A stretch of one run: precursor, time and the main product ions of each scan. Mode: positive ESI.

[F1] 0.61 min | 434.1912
dominant [above 50% of base peak]: 434.191
major [15-50%]: 169.093, 393.172, 323.157
minor [4-15%]: 84.047, 340.970, 175.071, 225.020, 297.104, 259.062

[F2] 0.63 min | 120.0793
dominant [above 50% of base peak]: 120.079
major [15-50%]: 103.055
trace [below 4%]: 93.065, 96.995, 75.063, 83.094, 102.054, 94.071

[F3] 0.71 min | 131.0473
dominant [above 50% of base peak]: 103.052, 86.094
major [15-50%]: 131.044
minor [4-15%]: 104.054, 77.038

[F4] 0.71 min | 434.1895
dominant [above 50% of base peak]: 434.191
major [15-50%]: 166.086, 272.140, 156.149, 392.168, 120.077, 169.090
minor [4-15%]: 181.053, 182.110, 202.969

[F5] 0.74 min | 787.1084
dominant [above 50% of base peak]: 622.028
major [15-50%]: 623.031
minor [4-15%]: 540.005
trace [below 4%]: 475.994

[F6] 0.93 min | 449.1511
dominant [above 50% of base peak]: 242.097
major [15-50%]: 230.041, 243.102
minor [4-15%]: 112.039, 231.044, 338.990, 324.012, 146.063, 435.067, 319.037

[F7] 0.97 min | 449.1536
dominant [above 50% of base peak]: 242.098
major [15-50%]: 243.100, 230.042
minor [4-15%]: 241.067, 245.020, 447.167, 275.992, 241.106, 242.287, 217.075

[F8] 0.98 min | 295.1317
dominant [above 50% of base peak]: 120.080
minor [4-15%]: 247.061, 221.079, 248.054, 115.001, 204.111, 228.055, 266.068, 291.125, 272.867

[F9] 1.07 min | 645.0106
dominant [above 50% of base peak]: 479.948, 484.431, 327.960, 407.202, 534.451, 331.089, 496.452
major [15-50%]: 377.037, 492.021, 525.646

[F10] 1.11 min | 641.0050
dominant [above 50% of base peak]: 641.000
major [15-50%]: 299.119, 336.972, 215.083, 464.897, 424.962, 247.972, 580.480, 163.020, 438.063

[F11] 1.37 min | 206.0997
dominant [above 50% of base peak]: 188.070
major [15-50%]: 146.058, 132.078
minor [4-15%]: 144.078, 189.074, 170.057, 159.093, 143.072, 139.149
trace [below 4%]: 203.030

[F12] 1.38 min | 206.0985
dominant [above 50% of base peak]: 188.070
major [15-50%]: 146.058
minor [4-15%]: 189.072, 118.064, 170.059, 144.079, 147.061, 159.090, 132.081
trace [below 4%]: 119.068

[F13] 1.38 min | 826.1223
dominant [above 50% of base peak]: 622.027
major [15-50%]: 188.070, 205.098
minor [4-15%]: 621.970, 623.025, 540.012, 711.084, 228.076, 573.535, 201.070

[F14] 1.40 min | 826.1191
dominant [above 50% of base peak]: 622.025
major [15-50%]: 205.095, 188.071
minor [4-15%]: 623.032, 413.973, 306.975, 393.993, 261.056, 716.071, 306.922

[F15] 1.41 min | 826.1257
dominant [above 50% of base peak]: 622.027
major [15-50%]: 205.093, 623.035, 188.068
minor [4-15%]: 477.986, 621.973, 204.977, 269.934, 565.949, 614.386

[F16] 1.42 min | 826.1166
dominant [above 50% of base peak]: 622.028
major [15-50%]: 205.095, 623.034, 188.069
minor [4-15%]: 393.966, 540.010, 146.059, 206.107, 644.020
trace [below 4%]: 245.949

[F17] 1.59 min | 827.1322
dominant [above 50% of base peak]: 622.028
major [15-50%]: 205.096, 188.070
minor [4-15%]: 623.029, 540.003, 206.100
trace [below 4%]: 395.976, 393.969

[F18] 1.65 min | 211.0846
dominant [above 50% of base peak]: 211.087
minor [4-15%]: 184.094, 198.079, 196.064, 118.054, 166.055, 170.048, 195.119
trace [below 4%]: 202.060, 195.081

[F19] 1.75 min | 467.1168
dominant [above 50% of base peak]: 467.115, 347.077
major [15-50%]: 431.101, 317.061
minor [4-15%]: 229.050, 371.077, 235.060, 329.060, 347.036, 289.061

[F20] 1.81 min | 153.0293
dominant [above 50% of base peak]: 153.031, 133.030
major [15-50%]: 98.013, 142.041, 124.030, 93.071, 120.022
minor [4-15%]: 135.112, 150.990

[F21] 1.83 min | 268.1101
dominant [above 50% of base peak]: 103.038
major [15-50%]: 221.101, 147.065, 253.128, 103.074, 119.068
minor [4-15%]: 87.042, 104.041, 207.117, 191.091

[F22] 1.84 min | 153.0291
dominant [above 50% of base peak]: 133.032
major [15-50%]: 153.032, 142.038, 116.022, 114.969, 118.026
minor [4-15%]: 102.015, 135.071, 139.040, 108.964

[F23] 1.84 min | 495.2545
dominant [above 50% of base peak]: 229.154, 305.056
major [15-50%]: 230.156, 116.069
minor [4-15%]: 256.139, 159.032, 195.051, 273.136, 438.147, 335.141

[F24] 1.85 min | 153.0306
dominant [above 50% of base peak]: 133.032, 153.031
major [15-50%]: 114.969, 120.024
minor [4-15%]: 119.040, 110.065, 129.031, 81.068, 85.005, 149.024

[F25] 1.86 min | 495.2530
dominant [above 50% of base peak]: 229.153
major [15-50%]: 305.054, 116.070, 230.159
minor [4-15%]: 146.059, 86.095, 323.061, 170.079, 370.107
trace [below 4%]: 260.011

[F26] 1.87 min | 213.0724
dominant [above 50% of base peak]: 211.087, 213.072, 169.070
major [15-50%]: 197.067, 184.093, 168.067, 196.058
minor [4-15%]: 170.073, 118.062, 148.003

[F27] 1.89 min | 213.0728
dominant [above 50% of base peak]: 213.073, 211.085, 169.069
major [15-50%]: 184.095, 197.067
minor [4-15%]: 183.087, 196.060, 168.066, 185.099
trace [below 4%]: 211.124

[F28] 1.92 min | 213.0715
dominant [above 50% of base peak]: 213.073, 211.084, 168.068
major [15-50%]: 169.068, 197.065, 184.096, 198.061, 170.078
minor [4-15%]: 175.086, 134.090

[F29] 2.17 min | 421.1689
dominant [above 50% of base peak]: 421.168
minor [4-15%]: 409.814, 165.092, 343.843, 299.292, 147.080, 333.160, 136.038, 376.139, 179.030

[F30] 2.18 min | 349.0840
dominant [above 50% of base peak]: 349.083
major [15-50%]: 221.068, 133.015
minor [4-15%]: 291.075, 203.058, 219.053, 347.115
trace [below 4%]: 263.061, 247.084, 177.991

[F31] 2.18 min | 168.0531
dominant [above 50% of base peak]: 168.053
major [15-50%]: 139.052, 126.042
minor [4-15%]: 148.057, 155.050, 117.045, 151.094, 146.040, 84.960, 143.996

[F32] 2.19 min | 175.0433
dominant [above 50% of base peak]: 175.043
major [15-50%]: 146.039, 155.046
minor [4-15%]: 126.043
trace [below 4%]: 133.030, 120.025, 142.037, 159.032, 151.936, 151.026

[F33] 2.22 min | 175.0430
dominant [above 50% of base peak]: 175.043
major [15-50%]: 146.041, 155.045
minor [4-15%]: 133.034, 126.043
trace [below 4%]: 117.037, 129.029, 142.040, 98.012, 113.034

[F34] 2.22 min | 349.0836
dominant [above 50% of base peak]: 349.083
minor [4-15%]: 291.073, 203.057, 221.071, 177.043, 159.032
trace [below 4%]: 195.056, 133.017, 239.076, 265.099

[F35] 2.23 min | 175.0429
dominant [above 50% of base peak]: 175.043
major [15-50%]: 146.041, 155.045
minor [4-15%]: 133.031, 126.043
trace [below 4%]: 120.025, 107.018, 142.037, 123.039, 113.034

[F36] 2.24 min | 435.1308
dominant [above 50% of base peak]: 269.080, 389.130, 297.071, 417.117
major [15-50%]: 223.073, 239.072, 241.081, 371.109, 323.091, 321.078

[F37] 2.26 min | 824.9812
dominant [above 50% of base peak]: 188.091, 170.079
major [15-50%]: 168.065, 126.054, 138.052, 218.066
minor [4-15%]: 608.222, 423.156, 150.055, 200.050

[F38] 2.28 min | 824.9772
dominant [above 50% of base peak]: 188.091, 170.079, 128.069
major [15-50%]: 608.227, 138.054, 168.066, 171.085, 421.135, 126.052, 189.092

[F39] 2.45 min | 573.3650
dominant [above 50% of base peak]: 269.174
minor [4-15%]: 251.161, 270.178, 233.155
trace [below 4%]: 151.109, 163.107

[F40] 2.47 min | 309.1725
dominant [above 50% of base peak]: 307.171, 148.073, 217.079, 140.069, 212.121, 182.049, 229.160, 154.000, 169.193, 150.058

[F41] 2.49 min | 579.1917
dominant [above 50% of base peak]: 293.011
major [15-50%]: 294.016
minor [4-15%]: 309.165, 201.122, 295.000, 289.120, 316.112, 577.636, 169.099, 465.180

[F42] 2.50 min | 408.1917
dominant [above 50% of base peak]: 408.192, 349.182
minor [4-15%]: 350.185

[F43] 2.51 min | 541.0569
dominant [above 50% of base peak]: 271.030
major [15-50%]: 156.010
minor [4-15%]: 272.033, 273.023, 157.013

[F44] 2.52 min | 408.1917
dominant [above 50% of base peak]: 408.192, 349.183
minor [4-15%]: 350.185

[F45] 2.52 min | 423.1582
dominant [above 50% of base peak]: 421.168
major [15-50%]: 423.158, 363.162
minor [4-15%]: 364.163

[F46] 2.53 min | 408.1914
dominant [above 50% of base peak]: 408.192, 349.183
minor [4-15%]: 350.186

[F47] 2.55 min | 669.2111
dominant [above 50% of base peak]: 271.030, 399.185
major [15-50%]: 156.010, 353.176
minor [4-15%]: 272.030, 103.038, 273.026, 400.190, 235.118, 191.091

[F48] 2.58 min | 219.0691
dominant [above 50% of base peak]: 219.070
major [15-50%]: 190.067, 168.053
minor [4-15%]: 146.041, 161.065, 159.046, 181.062, 139.051, 196.070
trace [below 4%]: 152.059

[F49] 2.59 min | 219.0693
dominant [above 50% of base peak]: 219.070
major [15-50%]: 190.066
minor [4-15%]: 168.053, 146.039, 181.061, 139.051, 161.062, 155.045
trace [below 4%]: 159.049, 123.839

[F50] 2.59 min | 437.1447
dominant [above 50% of base peak]: 379.121
major [15-50%]: 435.234, 393.138, 189.046, 277.096, 247.085, 251.083, 265.101, 363.158, 233.070

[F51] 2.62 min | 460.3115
dominant [above 50% of base peak]: 460.314
major [15-50%]: 415.244, 416.259, 89.059
minor [4-15%]: 293.183, 176.800, 194.079, 180.958, 439.200, 181.081

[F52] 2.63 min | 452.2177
dominant [above 50% of base peak]: 452.218, 393.209
minor [4-15%]: 394.213

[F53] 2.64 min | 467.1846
dominant [above 50% of base peak]: 467.183
major [15-50%]: 465.190
minor [4-15%]: 407.187, 207.054, 277.093, 189.042
trace [below 4%]: 233.070, 251.080, 365.147, 145.018

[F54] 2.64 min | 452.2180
dominant [above 50% of base peak]: 452.218
major [15-50%]: 393.209
minor [4-15%]: 394.213

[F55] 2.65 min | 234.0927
dominant [above 50% of base peak]: 234.093
major [15-50%]: 205.090, 161.064, 139.051, 183.075
minor [4-15%]: 152.062, 174.073, 168.050, 212.076, 148.058

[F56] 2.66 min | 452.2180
dominant [above 50% of base peak]: 452.218, 393.209
minor [4-15%]: 394.212

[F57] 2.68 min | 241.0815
dominant [above 50% of base peak]: 241.083
major [15-50%]: 168.053, 212.080, 203.073, 146.040, 139.052, 190.066
minor [4-15%]: 159.047, 161.063, 183.077

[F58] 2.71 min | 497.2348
dominant [above 50% of base peak]: 497.235
minor [4-15%]: 495.240
trace [below 4%]: 495.206, 293.069, 440.113, 337.112, 249.040, 410.179, 365.106, 242.113

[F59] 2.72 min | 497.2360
dominant [above 50% of base peak]: 495.241
minor [4-15%]: 437.235, 497.241
trace [below 4%]: 438.238

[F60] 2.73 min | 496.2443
dominant [above 50% of base peak]: 496.244
major [15-50%]: 437.235
minor [4-15%]: 438.239

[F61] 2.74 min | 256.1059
dominant [above 50% of base peak]: 256.105
major [15-50%]: 161.063, 183.077, 227.104
minor [4-15%]: 205.091, 139.052, 207.052, 168.053, 145.017, 251.075

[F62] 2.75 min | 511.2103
dominant [above 50% of base peak]: 509.220
major [15-50%]: 451.215
minor [4-15%]: 511.216, 393.209
trace [below 4%]: 452.218

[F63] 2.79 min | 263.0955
dominant [above 50% of base peak]: 263.095
major [15-50%]: 168.053, 225.086, 234.091
minor [4-15%]: 181.061, 146.040, 203.073, 183.077, 161.064, 212.080

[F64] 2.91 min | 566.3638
dominant [above 50% of base peak]: 564.358, 547.332
major [15-50%]: 133.084, 89.059, 548.336
minor [4-15%]: 177.111, 221.138, 566.364, 87.043
trace [below 4%]: 563.318

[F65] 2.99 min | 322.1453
dominant [above 50% of base peak]: 322.145
minor [4-15%]: 181.061, 146.041, 168.056, 271.133, 203.073, 205.089, 159.048, 196.085, 227.104

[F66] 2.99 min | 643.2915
dominant [above 50% of base peak]: 643.291
minor [4-15%]: 641.301, 583.293
trace [below 4%]: 641.236, 233.071, 189.041, 585.289, 277.095, 207.050, 512.680

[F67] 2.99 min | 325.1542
dominant [above 50% of base peak]: 325.155
minor [4-15%]: 323.148, 204.067
trace [below 4%]: 103.035, 195.099, 189.044, 131.048, 205.082, 144.075, 235.085

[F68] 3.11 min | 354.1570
dominant [above 50% of base peak]: 354.157
minor [4-15%]: 89.057, 103.036
trace [below 4%]: 133.082, 352.151, 87.045, 166.093, 236.119, 195.061, 124.081

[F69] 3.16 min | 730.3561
dominant [above 50% of base peak]: 730.356, 671.347
major [15-50%]: 672.348
minor [4-15%]: 613.342
trace [below 4%]: 673.352, 614.344, 727.405

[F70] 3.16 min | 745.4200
dominant [above 50% of base peak]: 745.419
trace [below 4%]: 742.473, 133.085, 89.058, 741.470, 743.470, 177.112, 725.445

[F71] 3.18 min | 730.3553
dominant [above 50% of base peak]: 730.355, 671.347
major [15-50%]: 672.350, 613.339
minor [4-15%]: 614.347
trace [below 4%]: 673.350, 727.402, 103.037

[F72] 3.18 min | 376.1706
dominant [above 50% of base peak]: 376.171
minor [4-15%]: 103.037, 89.059, 133.083
trace [below 4%]: 177.113, 173.077, 235.117, 221.138, 151.066, 217.105

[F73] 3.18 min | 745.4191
dominant [above 50% of base peak]: 745.421
trace [below 4%]: 742.470, 741.465, 89.059, 743.493, 177.110, 724.429, 687.385, 613.344, 133.084

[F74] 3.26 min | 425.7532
dominant [above 50% of base peak]: 89.059, 133.085, 417.239, 166.088, 177.110
major [15-50%]: 210.116, 144.077, 417.743, 188.101, 221.137

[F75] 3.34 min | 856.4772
dominant [above 50% of base peak]: 856.477, 103.038
major [15-50%]: 133.083
minor [4-15%]: 89.060, 177.114, 147.066, 804.425, 207.119, 803.424, 104.039

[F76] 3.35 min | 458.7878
dominant [above 50% of base peak]: 457.232, 133.084, 89.058, 177.111
major [15-50%]: 166.089, 221.137, 188.101, 144.077, 199.124
minor [4-15%]: 155.097

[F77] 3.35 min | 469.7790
dominant [above 50% of base peak]: 133.085, 89.059, 461.267, 177.109, 144.076
major [15-50%]: 166.090, 461.770, 188.103, 254.141, 232.122

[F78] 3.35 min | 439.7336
dominant [above 50% of base peak]: 103.038, 89.058
major [15-50%]: 239.118, 173.079, 177.112, 195.091, 87.046, 147.063, 133.085, 283.148

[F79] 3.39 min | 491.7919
dominant [above 50% of base peak]: 133.085, 89.059, 483.280
major [15-50%]: 221.136, 177.113, 188.103, 483.777, 144.077, 232.130, 102.069

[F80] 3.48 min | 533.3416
dominant [above 50% of base peak]: 133.085
major [15-50%]: 89.058, 531.289, 524.825, 221.137, 527.807, 188.101, 533.343, 530.766, 527.302

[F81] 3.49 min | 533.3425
dominant [above 50% of base peak]: 530.265, 133.084
major [15-50%]: 177.111, 530.765, 89.058, 531.271, 527.301, 188.099, 166.087
minor [4-15%]: 147.066

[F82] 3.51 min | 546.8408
dominant [above 50% of base peak]: 133.084, 545.286, 177.111
major [15-50%]: 89.060, 221.137, 166.090
minor [4-15%]: 80.056, 232.133, 124.080, 144.075

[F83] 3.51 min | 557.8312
dominant [above 50% of base peak]: 133.084, 89.059, 557.830
major [15-50%]: 549.317, 549.831, 177.113, 188.104, 254.140, 298.170
minor [4-15%]: 221.133

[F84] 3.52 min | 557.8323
dominant [above 50% of base peak]: 557.833, 133.084, 549.319, 89.059, 549.823
major [15-50%]: 177.111, 547.345, 546.843, 232.129, 210.114

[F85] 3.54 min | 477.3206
dominant [above 50% of base peak]: 477.323
minor [4-15%]: 285.189, 171.111, 145.101, 331.225, 303.195, 267.173, 472.294, 241.161, 109.100

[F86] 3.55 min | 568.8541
dominant [above 50% of base peak]: 89.059, 133.085, 567.299, 177.110
major [15-50%]: 221.136, 188.102, 568.854, 124.080, 87.041, 265.165

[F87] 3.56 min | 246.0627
dominant [above 50% of base peak]: 246.064
minor [4-15%]: 124.084, 243.087, 128.023, 177.912, 85.023, 131.001, 200.168, 123.115, 197.077

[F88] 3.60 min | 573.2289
dominant [above 50% of base peak]: 573.230
major [15-50%]: 459.198, 103.038, 89.058
minor [4-15%]: 191.093, 147.062, 529.243, 477.216, 217.103, 133.084

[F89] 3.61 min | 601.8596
dominant [above 50% of base peak]: 133.085, 89.060, 601.861, 177.110
major [15-50%]: 243.149, 199.124, 599.378, 590.869, 87.043, 593.351

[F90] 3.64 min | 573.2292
dominant [above 50% of base peak]: 573.230
major [15-50%]: 459.202, 227.143, 511.230
minor [4-15%]: 142.093, 399.180, 477.220, 103.036, 450.212, 235.119

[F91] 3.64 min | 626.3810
dominant [above 50% of base peak]: 623.032
major [15-50%]: 624.032, 133.085, 177.112
minor [4-15%]: 623.870, 199.126, 89.059, 541.010, 221.137, 243.152

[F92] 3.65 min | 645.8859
dominant [above 50% of base peak]: 89.058, 133.084, 645.886, 643.409, 177.113, 637.374
major [15-50%]: 644.010, 637.876, 188.101, 232.125

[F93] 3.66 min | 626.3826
dominant [above 50% of base peak]: 623.031
major [15-50%]: 624.036
minor [4-15%]: 133.085, 89.059, 177.113, 622.025, 541.001, 394.972, 245.934, 243.150

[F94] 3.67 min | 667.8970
dominant [above 50% of base peak]: 667.895, 89.058, 659.397, 133.084
major [15-50%]: 665.418, 656.915, 193.051, 276.155, 660.380, 665.937

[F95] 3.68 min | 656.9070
dominant [above 50% of base peak]: 133.085, 89.059
major [15-50%]: 177.111, 655.358, 210.114, 653.374, 295.691
minor [4-15%]: 188.101, 645.383, 648.880

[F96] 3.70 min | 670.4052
dominant [above 50% of base peak]: 133.084, 667.903, 177.110, 89.057
major [15-50%]: 221.141, 668.396, 659.879, 243.151, 124.078, 166.091

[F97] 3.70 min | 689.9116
dominant [above 50% of base peak]: 89.058, 687.940, 681.410, 177.110, 689.920, 133.086, 687.447, 679.416
major [15-50%]: 681.904, 678.917

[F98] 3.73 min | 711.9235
dominant [above 50% of base peak]: 711.933, 709.449, 133.083
major [15-50%]: 709.947, 703.408, 124.082
minor [4-15%]: 709.405, 703.922, 701.440, 683.849

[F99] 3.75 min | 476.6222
dominant [above 50% of base peak]: 133.084, 89.059, 177.112
major [15-50%]: 80.054, 102.066, 124.080, 155.099, 221.137
minor [4-15%]: 473.914, 146.090

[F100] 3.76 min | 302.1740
dominant [above 50% of base peak]: 302.174, 300.158, 284.163
major [15-50%]: 282.144, 159.068, 256.170
minor [4-15%]: 172.072, 184.074, 185.086, 285.171

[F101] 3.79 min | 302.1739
dominant [above 50% of base peak]: 284.164, 302.174
major [15-50%]: 256.170, 300.156, 159.067, 172.075
minor [4-15%]: 285.164, 282.149, 184.075, 257.172

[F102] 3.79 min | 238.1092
dominant [above 50% of base peak]: 238.107
major [15-50%]: 224.092
minor [4-15%]: 227.944, 171.099, 207.085, 100.096, 120.042, 163.113, 213.916, 122.071

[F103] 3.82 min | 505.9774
dominant [above 50% of base peak]: 89.059, 177.110, 221.141
major [15-50%]: 155.097, 283.118, 103.036, 175.096, 133.084, 199.124, 124.079

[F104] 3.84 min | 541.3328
dominant [above 50% of base peak]: 133.084, 89.058, 177.110
major [15-50%]: 221.136, 210.115, 199.125, 144.076, 146.093, 175.097, 142.093

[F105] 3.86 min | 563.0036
dominant [above 50% of base peak]: 133.085, 89.059
major [15-50%]: 177.109, 166.093, 87.045, 232.133
minor [4-15%]: 287.163, 534.729, 254.137, 102.069

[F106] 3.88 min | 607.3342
dominant [above 50% of base peak]: 607.331
minor [4-15%]: 87.045, 605.259, 153.090, 547.206, 188.102, 142.078, 119.094, 232.136, 480.211

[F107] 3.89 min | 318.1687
dominant [above 50% of base peak]: 318.171
major [15-50%]: 159.068
minor [4-15%]: 300.159, 256.166, 160.069, 172.078, 200.103, 299.205, 207.130, 316.156

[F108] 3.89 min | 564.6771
dominant [above 50% of base peak]: 89.060, 133.085
major [15-50%]: 177.110, 155.099, 168.107, 199.121, 124.078, 87.045, 146.092, 232.127

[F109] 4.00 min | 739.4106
dominant [above 50% of base peak]: 739.406
minor [4-15%]: 413.262, 392.234, 431.274, 267.787, 517.213, 121.098, 221.113, 303.184, 334.108

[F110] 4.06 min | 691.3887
dominant [above 50% of base peak]: 357.188
major [15-50%]: 358.192
minor [4-15%]: 211.130

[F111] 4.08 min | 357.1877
dominant [above 50% of base peak]: 357.189
major [15-50%]: 211.128
minor [4-15%]: 169.046, 187.055
trace [below 4%]: 355.259, 259.171, 209.145, 355.152, 305.130, 328.870

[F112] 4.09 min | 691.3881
dominant [above 50% of base peak]: 357.188
major [15-50%]: 358.191
minor [4-15%]: 211.130

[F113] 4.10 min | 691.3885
dominant [above 50% of base peak]: 357.188
major [15-50%]: 358.191
minor [4-15%]: 211.129

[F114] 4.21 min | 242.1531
dominant [above 50% of base peak]: 242.155
major [15-50%]: 172.077
minor [4-15%]: 159.065, 173.078
trace [below 4%]: 160.074, 225.076, 183.099, 120.043, 162.020, 218.087

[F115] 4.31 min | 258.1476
dominant [above 50% of base peak]: 258.144
major [15-50%]: 162.054, 159.052
minor [4-15%]: 172.071, 175.061, 132.046, 160.064, 183.071, 234.939, 157.062

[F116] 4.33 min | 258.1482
dominant [above 50% of base peak]: 258.145
major [15-50%]: 172.073, 159.067
minor [4-15%]: 162.054, 132.043, 188.070, 230.174, 83.086, 184.012, 137.094

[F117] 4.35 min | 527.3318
dominant [above 50% of base peak]: 527.328
major [15-50%]: 173.077, 89.059, 525.306, 349.148
minor [4-15%]: 163.151, 493.259, 245.019, 133.085, 365.149

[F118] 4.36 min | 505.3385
dominant [above 50% of base peak]: 505.333
minor [4-15%]: 176.150, 171.115, 232.066, 321.236, 433.315, 423.332, 205.160, 469.327, 503.289

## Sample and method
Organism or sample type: Homo sapiens
Instrument: maXis
Study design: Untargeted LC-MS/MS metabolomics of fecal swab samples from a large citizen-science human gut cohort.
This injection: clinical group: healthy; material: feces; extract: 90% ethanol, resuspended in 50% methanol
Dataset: AmericanGut3K dataset
Repository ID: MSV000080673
